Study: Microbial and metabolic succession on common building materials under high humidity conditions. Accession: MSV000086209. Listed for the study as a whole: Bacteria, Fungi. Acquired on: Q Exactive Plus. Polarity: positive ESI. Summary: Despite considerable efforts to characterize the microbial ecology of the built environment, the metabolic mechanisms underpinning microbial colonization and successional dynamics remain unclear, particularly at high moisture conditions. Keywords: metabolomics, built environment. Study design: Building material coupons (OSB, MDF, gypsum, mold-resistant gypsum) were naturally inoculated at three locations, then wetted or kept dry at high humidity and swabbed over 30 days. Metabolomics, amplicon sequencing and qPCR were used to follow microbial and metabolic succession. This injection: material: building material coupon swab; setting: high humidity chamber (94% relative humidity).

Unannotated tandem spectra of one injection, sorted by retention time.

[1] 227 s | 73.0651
50.155 13
52.075 11
55.055 14
55.350 12
56.050 19
62.697 13
70.455 14
73.065 100

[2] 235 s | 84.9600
56.965 100
67.017 9
67.055 8
84.960 26

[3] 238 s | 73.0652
53.003 6
55.055 15
56.050 13
56.965 7
60.263 7
62.039 7
64.947 5
73.065 100

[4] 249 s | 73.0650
53.421 7
54.704 6
55.055 44
56.965 13
58.195 6
62.929 6
66.059 7
73.065 100

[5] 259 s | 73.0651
55.055 33
56.050 7
60.263 7
63.940 7
68.595 6
69.764 7
73.065 100

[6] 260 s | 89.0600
56.965 22
61.029 23
72.045 100
72.081 22
89.060 14

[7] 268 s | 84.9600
56.965 100
66.906 5
67.017 12
67.055 28
84.960 32

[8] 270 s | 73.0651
52.736 6
55.055 16
56.050 9
56.965 10
59.099 7
60.263 7
60.491 7
64.642 8
66.776 7
73.065 100

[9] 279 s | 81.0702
69.977 6
79.055 68
81.070 100

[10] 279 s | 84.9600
56.965 100
57.034 6
67.017 14
67.055 16
84.960 26

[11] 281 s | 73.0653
52.312 7
55.055 34
56.050 8
56.965 14
62.651 6
73.065 100

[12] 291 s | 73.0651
55.055 32
56.050 9
56.965 9
71.440 6
73.065 100
